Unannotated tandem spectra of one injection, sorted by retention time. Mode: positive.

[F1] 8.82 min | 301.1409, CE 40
LARGE (20-100%)	301.2332
SMALL (0-20%)	300.2298	300.9547	301.0802	301.1430

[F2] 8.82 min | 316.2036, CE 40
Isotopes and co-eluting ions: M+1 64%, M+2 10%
LARGE (20-100%)	56.9656	62.9824	71.9524	96.9838	109.9916	110.9759	114.9939	128.0022	146.0128	170.0494	184.0648	224.0972	238.1126	240.1271	271.1587	278.1438	300.9496	314.1796
SMALL (0-20%)	97.9682	142.0180	155.0389	289.1686

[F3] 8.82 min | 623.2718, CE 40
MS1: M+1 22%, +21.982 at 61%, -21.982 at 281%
LARGE (20-100%)	138.9680	180.9796	315.0367	401.1978	577.2660
SMALL (0-20%)	90.9777	96.9574	166.9643	170.9948	192.9796	206.9950	241.9174	246.8160	268.2645	300.9432	300.9757	333.0491	413.1982	577.3626

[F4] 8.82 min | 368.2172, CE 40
LARGE (20-100%)	90.9772	300.2300	337.2046	355.2149
SMALL (0-20%)	56.9655	300.9465	301.2333

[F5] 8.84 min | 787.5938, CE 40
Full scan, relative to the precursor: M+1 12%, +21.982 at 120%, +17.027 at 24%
LARGE (20-100%)	86.0970	125.0001	184.0736	185.0771	186.0780
SMALL (0-20%)	60.0815	71.0736	87.0945	87.1002	98.9844	104.1070	124.9378	126.0033	127.0043	136.9314	154.9416	187.0819	300.9470	300.9893	464.2188	710.6889	787.5953

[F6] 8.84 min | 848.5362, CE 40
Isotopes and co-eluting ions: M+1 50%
LARGE (20-100%)	86.0970	146.9819	300.9427	300.9787	721.4795	780.5504
SMALL (0-20%)	109.1004

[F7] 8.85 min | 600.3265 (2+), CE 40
LARGE (20-100%)	600.3201
SMALL (0-20%)	89.0594	91.0541	93.0698	95.0858	98.9753	111.0410	158.9953	199.0934	221.6486	271.1519	287.1442	300.9639	319.1909	337.2028	375.1939	415.2493	497.1587	551.2978	555.2852	1177.6875	1178.6655

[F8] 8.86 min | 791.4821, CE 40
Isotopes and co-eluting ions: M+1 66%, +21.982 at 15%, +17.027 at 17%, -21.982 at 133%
LARGE (20-100%)	198.9745	791.4891
SMALL (0-20%)	67.0547	79.0552	81.0702	86.0968	87.9442	95.0858	124.9376	125.0000	176.9931	195.0031	216.9849	300.9414	300.9854	301.2100	325.2143	365.1053	437.2039	461.2041	504.3419	710.3955

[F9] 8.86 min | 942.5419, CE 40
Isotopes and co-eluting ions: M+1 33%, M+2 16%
LARGE (20-100%)	146.9819	300.9627	710.0990	806.5699
SMALL (0-20%)	86.0975	148.1913	175.0279	246.1674	435.3540	747.4974

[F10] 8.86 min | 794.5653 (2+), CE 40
LARGE (20-100%)	198.9742	484.3244	632.5596

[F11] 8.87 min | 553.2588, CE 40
LARGE (20-100%)	105.0701	162.9998	300.9623	377.2657	419.1821	419.2770

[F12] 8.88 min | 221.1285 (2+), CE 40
LARGE (20-100%)	58.0659	90.9771	221.1287
SMALL (0-20%)	74.0607	81.0707	95.0858	96.0816	138.0912	148.0759	160.0756	162.1284	205.1588	214.5156	300.9739

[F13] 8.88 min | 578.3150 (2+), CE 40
LARGE (20-100%)	81.0705	83.0862	85.1019	95.0860	97.1018	104.1074	109.1016	214.1666	1133.6532	1134.6422
SMALL (0-20%)	90.9769	93.0703	107.0858	121.1011	123.1168	135.1168	180.9582	198.9687	239.2365	300.9683	325.2347	532.2734

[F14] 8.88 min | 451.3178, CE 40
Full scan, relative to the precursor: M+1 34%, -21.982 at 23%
LARGE (20-100%)	451.3203
SMALL (0-20%)	64.9781	86.0974	89.0605	90.9775	204.8727	214.1183	214.1516	214.1901	214.2230	214.2550	292.2947	300.9462	300.9826	301.8770	315.1908	437.4872	443.7545

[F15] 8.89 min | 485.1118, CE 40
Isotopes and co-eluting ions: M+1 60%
LARGE (20-100%)	485.1130
SMALL (0-20%)	53.9022	67.0548	69.0708	69.8940	79.0548	81.0703	86.0970	95.0859	124.9372	134.0609	146.9821	184.0739	199.9822	224.0939	300.9603	424.1944

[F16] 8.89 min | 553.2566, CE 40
LARGE (20-100%)	105.0701	163.0003	300.9547	377.2658	419.1825
SMALL (0-20%)	199.0222

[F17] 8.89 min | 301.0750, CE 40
LARGE (20-100%)	301.2332
SMALL (0-20%)	300.1907	300.2296	300.9686	301.0805	301.1432

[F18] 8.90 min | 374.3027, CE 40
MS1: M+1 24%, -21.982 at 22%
LARGE (20-100%)	374.3033
SMALL (0-20%)	56.9654	60.0449	87.9379	88.9532	90.9771	123.0441	124.0477	163.0270	268.8864	300.9610	314.1956	342.1946	343.2261	360.0280	361.0211

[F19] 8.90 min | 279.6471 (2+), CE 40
LARGE (20-100%)	67.0549	81.0705	86.0970	95.0860	96.0893	109.1015	125.0000	129.5245	157.5376	184.0735	240.0997	244.2142	262.2249	279.6471	319.1944	337.2050
SMALL (0-20%)	82.0738	104.1073	110.1048	138.5298	148.5322	149.0233

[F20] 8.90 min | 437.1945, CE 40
LARGE (20-100%)	317.1786	437.1931
SMALL (0-20%)	56.9655	71.9523	84.9600	97.9676	98.9754	110.9755	128.9861	227.0966	300.9601	318.1808	335.1893	349.2050	358.2043	391.2152	392.2192

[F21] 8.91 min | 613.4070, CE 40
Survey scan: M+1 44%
LARGE (20-100%)	613.4073
SMALL (0-20%)	68.1534	68.1581	203.0538	213.6762	300.9720

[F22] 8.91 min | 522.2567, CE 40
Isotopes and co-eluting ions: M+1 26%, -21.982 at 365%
LARGE (20-100%)	124.9377	167.9798	184.0735	185.0771	461.2038	522.2573
SMALL (0-20%)	58.0261	58.0299	60.0816	62.9825	86.0970	87.1002	98.9847	104.1073	125.0000	126.0033	127.0042	142.9482	185.9907	186.0780	198.9749	462.2068

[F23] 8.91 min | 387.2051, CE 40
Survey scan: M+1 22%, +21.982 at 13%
LARGE (20-100%)	56.9656	285.1737	303.1843	341.1995	387.2047
SMALL (0-20%)	71.9525	72.9602	84.9603	98.9757	105.0704	112.9912	131.0017	149.0128	267.1634	268.1668	286.1771	299.1889	304.1874	308.1895	317.2004	342.2028	359.2101

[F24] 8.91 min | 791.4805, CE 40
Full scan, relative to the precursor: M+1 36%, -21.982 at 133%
LARGE (20-100%)	198.9745	791.4918
SMALL (0-20%)	67.0550	69.0705	81.0703	86.0970	95.0857	124.9381	125.0001	142.9487	176.9937	195.0033	203.0547	216.9862	300.9586	301.2126	325.2114	365.1062	437.2020	461.2060	619.4702	629.3501

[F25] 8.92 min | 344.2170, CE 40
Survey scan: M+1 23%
LARGE (20-100%)	90.9772	276.2300
SMALL (0-20%)	88.0767	163.1826	276.2646	277.2345	300.9521

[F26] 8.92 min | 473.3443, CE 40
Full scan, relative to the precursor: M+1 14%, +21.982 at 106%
LARGE (20-100%)	136.9312	154.9418	455.1872	473.3450
SMALL (0-20%)	56.9656	64.9781	90.9769	118.9206	172.9524	190.9632	192.9577	200.9533	210.9682	213.9599	213.9988	220.9352	228.9788	319.1949	337.2054	347.2345	399.1617	456.1893

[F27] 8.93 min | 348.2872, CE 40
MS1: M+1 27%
LARGE (20-100%)	317.1785	348.2880
SMALL (0-20%)	56.9655	67.0549	71.9524	81.0705	93.0702	110.9759	128.9864	131.0020	149.0131	274.1837	300.9738	316.1973	318.1831	320.2252	334.2048	335.1885

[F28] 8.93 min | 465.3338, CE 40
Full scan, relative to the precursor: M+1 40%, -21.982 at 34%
LARGE (20-100%)	465.3388
SMALL (0-20%)	62.9824	91.1166	213.7891	213.8152	300.9360	300.9790	385.2961	433.3477	447.2899

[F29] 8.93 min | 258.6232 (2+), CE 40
LARGE (20-100%)	59.0319	73.0475	91.0580	136.9312	154.9418	172.9525	210.9681	245.2298	319.1945	337.2050	455.1874	473.1980	474.2016
SMALL (0-20%)	75.0267	77.0424	93.0370	104.1075	105.0737	213.5337	227.0532	228.9790	456.1910

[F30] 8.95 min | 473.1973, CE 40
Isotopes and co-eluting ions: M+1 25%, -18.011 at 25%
LARGE (20-100%)	136.9311	154.9417	172.9524	210.9681	319.1945	337.2050	455.1870	473.1980
SMALL (0-20%)	56.9656	118.9208	168.9575	186.9682	190.9623	192.9576	200.9534	212.9847	215.8101	228.9787	317.1805	320.1999	399.1609	456.1907

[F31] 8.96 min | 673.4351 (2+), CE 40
LARGE (20-100%)	104.1075	146.9819	176.9243	184.0738	203.0088	217.9014	217.9273	226.9012	282.9272	300.9375	337.2729	461.2035	483.2503	524.1793	538.2241	542.3228	543.3237	606.2099	627.2787	745.4730	804.5529
SMALL (0-20%)	350.9156

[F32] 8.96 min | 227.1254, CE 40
LARGE (20-100%)	90.9770
SMALL (0-20%)	84.9603	158.9642	227.1241

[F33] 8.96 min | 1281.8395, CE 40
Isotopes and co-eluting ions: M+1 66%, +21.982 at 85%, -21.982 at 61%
LARGE (20-100%)	146.9818	184.0735	300.9602	745.4782	782.5660	804.5503
SMALL (0-20%)	95.0860	123.1168	124.9999	185.0777	301.0197	461.2014	520.3450	521.3457	542.3216	621.4913	713.7339	723.4910	761.5903	762.5944	805.5561	1281.8514

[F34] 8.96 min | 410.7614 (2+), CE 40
LARGE (20-100%)	86.0970	319.1944	337.2049	502.3290
SMALL (0-20%)	67.0549	71.0736	81.0705	95.0860	125.0000	163.0156	180.9574	184.0734	213.5692	270.6414	320.1980	321.2094	338.2083	339.2202	351.2208	443.2554	503.3320	504.3430

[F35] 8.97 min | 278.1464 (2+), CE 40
LARGE (20-100%)	67.0549	81.0705	95.0860	109.1015	131.0016	243.2108	261.2215	278.1459
SMALL (0-20%)	55.0550	69.0706	83.0861	93.0704	107.0860	121.1014	123.1171	135.1170	147.0309	149.0122	149.1327	156.0360	163.1483	177.1644

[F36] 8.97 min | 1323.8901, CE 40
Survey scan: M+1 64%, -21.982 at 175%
LARGE (20-100%)	146.9817	542.3215	745.4773	804.5512
SMALL (0-20%)	93.0704	95.0858	109.1016	198.0892	300.9461	300.9884	337.2727	483.2484	543.3275	621.4838	710.6498	710.7779	746.4883	804.7292	805.5500	806.5686	807.5673	1323.8883

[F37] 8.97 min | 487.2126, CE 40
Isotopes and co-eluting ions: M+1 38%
LARGE (20-100%)	136.9312	154.9418	172.9525	210.9680	228.9788	319.1945	455.1872	473.1976
SMALL (0-20%)	56.9655	90.9772	102.9257	118.9211	168.9576	186.9681	190.9628	192.9575	213.8819	335.1896	337.2052	399.1605	456.1912	474.2018

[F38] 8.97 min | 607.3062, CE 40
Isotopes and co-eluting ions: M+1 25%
LARGE (20-100%)	184.0736	539.3186
SMALL (0-20%)	59.9224	59.9252	86.0968	98.9756	104.1072	124.9995	170.9968	176.9249	194.9348	226.9009	232.9500	249.9083	282.9264	300.9571	321.0490	477.1808	539.2490	540.3206	561.2998	575.1896

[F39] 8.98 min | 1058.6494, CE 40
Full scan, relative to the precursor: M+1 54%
LARGE (20-100%)	146.9820	300.9503	483.2499	542.3198	710.0187
SMALL (0-20%)	120.0382	170.8823	234.0840	739.6810	986.3789	1019.1895

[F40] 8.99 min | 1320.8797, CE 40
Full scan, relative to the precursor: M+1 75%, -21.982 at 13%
LARGE (20-100%)	146.9819	745.4772	804.5514
SMALL (0-20%)	95.0858	107.0858	300.9567	303.2735	621.4817	746.4890	804.6961	805.5499	806.5544	807.5583	875.1147

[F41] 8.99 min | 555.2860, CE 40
LARGE (20-100%)	98.9758	112.9913	158.9966	293.0546	319.1945	337.2051	555.2908
SMALL (0-20%)	56.9656	110.9757	116.9861	131.0017	140.9863	143.0018	149.0126	173.0123	177.0072	185.0122	199.0280	219.0179	275.0439	311.0646	379.2157

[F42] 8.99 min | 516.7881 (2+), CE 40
LARGE (20-100%)	104.1073	136.9312	146.9818	455.1869	457.2324	473.1977
SMALL (0-20%)	86.0970	98.9755	154.9417	158.9967	172.9525	192.9577	210.9680	228.9790	311.2583	319.1944	337.2047	458.2365	459.2403	474.2006	971.5180	989.5297

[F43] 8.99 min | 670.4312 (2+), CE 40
LARGE (20-100%)	98.9755	104.1072	125.0001	184.0734	319.1943	337.2045	502.3297	504.3421	670.4313
SMALL (0-20%)	112.9911	158.9965	163.0153	180.9570	213.4550	213.4814	293.0539	320.1989	503.3328	529.8101	530.3093	555.2824	556.2889

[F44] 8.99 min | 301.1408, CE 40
LARGE (20-100%)	301.1418	301.2332
SMALL (0-20%)	300.9399	300.9812	301.0791

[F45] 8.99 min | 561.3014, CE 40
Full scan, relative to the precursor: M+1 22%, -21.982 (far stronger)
LARGE (20-100%)	104.9926	259.0788	281.0606	299.0712	325.2113	561.3022
SMALL (0-20%)	62.9825	88.9976	90.9771	116.9924	119.0078	135.0032	136.9307	137.0186	147.0030	177.0136	191.0290	207.0238	288.9214	300.9615	385.2187	474.2007

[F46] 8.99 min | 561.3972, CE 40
LARGE (20-100%)	259.0787	299.0711	325.2112	561.3992
SMALL (0-20%)	62.9824	88.9979	90.9770	104.9925	116.9924	119.0081	135.0026	137.0185	147.0029	177.0135	207.0235	215.2602	260.0823	281.0605	288.9221	300.0741	385.2211	474.2014

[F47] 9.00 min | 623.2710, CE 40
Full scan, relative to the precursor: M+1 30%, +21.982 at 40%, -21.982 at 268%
LARGE (20-100%)	138.9677	206.9942	213.8149	315.0364	401.1975	577.2657
SMALL (0-20%)	120.9575	170.9949	180.9785	192.9786	194.9950	213.0065	225.0053	300.9575	333.0466	359.1887	361.0432	402.2023	413.1966	415.2174	578.2712	623.2759

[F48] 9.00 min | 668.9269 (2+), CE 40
LARGE (20-100%)	98.9758	125.0000	158.9965	184.0734	213.7126	319.1945	337.2048	502.3289	555.2841	668.9261
SMALL (0-20%)	104.1074	112.9913	131.0016	163.0155	177.0074	275.0440	293.0536	369.6775	503.3340	528.8055	529.3088	599.5026

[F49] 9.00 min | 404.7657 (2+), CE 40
LARGE (20-100%)	278.1455	278.6473
SMALL (0-20%)	67.0549	69.0705	81.0705	95.0860	97.0287	98.9757	109.1017	123.0442	124.0477	131.0016	147.0308	149.0121	156.0361	191.0229	197.1184	203.0229	213.6025	279.1489	293.0543	319.1942

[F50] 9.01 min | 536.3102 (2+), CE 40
LARGE (20-100%)	461.2040	536.3136
SMALL (0-20%)	81.0704	95.0860	97.0289	98.9758	112.9913	124.9379	131.0017	147.0309	149.0123	156.0361	158.9967	181.9953	191.0229	197.1198	278.1458	278.6477	293.0547	319.1945	337.2049	455.2837

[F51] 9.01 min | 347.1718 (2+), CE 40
LARGE (20-100%)	347.1721
SMALL (0-20%)	57.0706	71.0862	73.0291	85.1019	95.0861	97.0289	98.9757	131.0017	147.0308	149.0120	156.0361	158.9967	191.0229	203.0229	219.0519	228.0574	266.1458	293.0541	311.0647	313.2043	334.2050

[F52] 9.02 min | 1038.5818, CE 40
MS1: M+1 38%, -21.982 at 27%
LARGE (20-100%)	198.9742	300.9542	461.2040	522.2566
SMALL (0-20%)	124.9374	167.9803	180.9137	221.8702	500.4769	582.7726

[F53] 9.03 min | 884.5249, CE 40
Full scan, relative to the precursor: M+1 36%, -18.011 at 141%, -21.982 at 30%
LARGE (20-100%)	68.0704	86.0968	111.9666	146.9818	169.0153	252.8937	300.9182	300.9796	613.3654	704.8201	710.4246	796.4311

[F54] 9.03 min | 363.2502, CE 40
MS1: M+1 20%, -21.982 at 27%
LARGE (20-100%)	90.9771	363.2498
SMALL (0-20%)	56.9655	57.0707	67.0545	84.9603	89.0600	158.9642	226.9518	281.1621	300.9485	300.9897	315.1839	317.2005	333.1928	335.2085	347.1719	349.1684

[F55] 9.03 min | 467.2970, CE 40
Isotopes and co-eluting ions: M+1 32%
LARGE (20-100%)	467.2922
SMALL (0-20%)	51.9198	51.9229	51.9258	51.9286	64.9778	84.9595	86.0965	158.9283	184.0729	194.9347	214.9185	232.9264	250.9368	262.9208	300.9594	319.1913	381.8558

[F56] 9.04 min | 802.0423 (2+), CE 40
LARGE (20-100%)	124.9999	163.0156	300.9612	319.1939	337.2058	502.3294	503.3326	521.2985	661.4240	662.4260	802.0316	1100.7538
SMALL (0-20%)	184.0729	504.3411	520.2996	523.3149	599.5026	661.9241	743.4579	820.5204	1101.7542	1102.7634

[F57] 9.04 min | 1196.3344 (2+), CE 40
LARGE (20-100%)	215.4033	215.4296	300.9549	804.5494
SMALL (0-20%)	341.2066	466.5451	523.1526	525.5213	705.1204	746.4852	860.2335	1796.8275	1916.7859

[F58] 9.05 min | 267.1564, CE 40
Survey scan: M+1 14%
LARGE (20-100%)	267.1564
SMALL (0-20%)	56.9654	57.0705	67.0547	69.0703	81.0704	95.0857	104.1070	136.0617	160.0912	184.0739	201.0226

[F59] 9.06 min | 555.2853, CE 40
LARGE (20-100%)	98.9758	112.9913	131.0015	158.9966	198.9742	293.0542	319.1947	337.2049	555.2893
SMALL (0-20%)	56.9656	90.9771	116.9862	143.0013	177.0071	199.0278	199.9775	200.9788	213.7513	213.7773	219.0184	275.0436	379.2151

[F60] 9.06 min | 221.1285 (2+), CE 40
LARGE (20-100%)	58.0659	90.9771	221.1286
SMALL (0-20%)	67.0551	81.0704	95.0862	96.0809	138.0912	148.0761	160.0755	162.1278	215.4259	215.4516	300.9672

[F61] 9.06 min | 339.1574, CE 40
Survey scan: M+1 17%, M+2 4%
LARGE (20-100%)	142.9386	339.1581
SMALL (0-20%)	56.9655	69.0705	81.0706	84.9603	95.0860	213.9093	213.9351	293.1986	300.9606	309.1929	310.2047	311.2089

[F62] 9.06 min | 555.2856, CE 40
LARGE (20-100%)	98.9757	112.9914	158.9966	198.9745	293.0541	319.1948	337.2049	555.2869
SMALL (0-20%)	56.9656	90.9773	116.9862	124.9374	131.0018	149.0125	173.0132	177.0075	199.0275	199.9779	200.9788	275.0436	300.9451	379.2158

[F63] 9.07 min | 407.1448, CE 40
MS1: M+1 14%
LARGE (20-100%)	142.9386	339.1576
SMALL (0-20%)	57.0704	67.0549	81.0704	90.9769	95.0857	107.0858	135.0028	277.2331	280.1472	300.9401	300.9820	317.1805	319.1931	340.1615	407.1447

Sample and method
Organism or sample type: Triticum aestivum
Instrument: Thermo Q Exactive HF-X Orbitrap
Material: grain
Strain: Zhoumai 22
Method: positive polarity, C18
Extract: 80% methanol
Sample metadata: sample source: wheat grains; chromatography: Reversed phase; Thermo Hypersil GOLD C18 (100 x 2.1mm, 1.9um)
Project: Comparative untargeted metabolomics analysis the wheat grains in cultivars zhengmai 7698 and zhoumai 22
Accession: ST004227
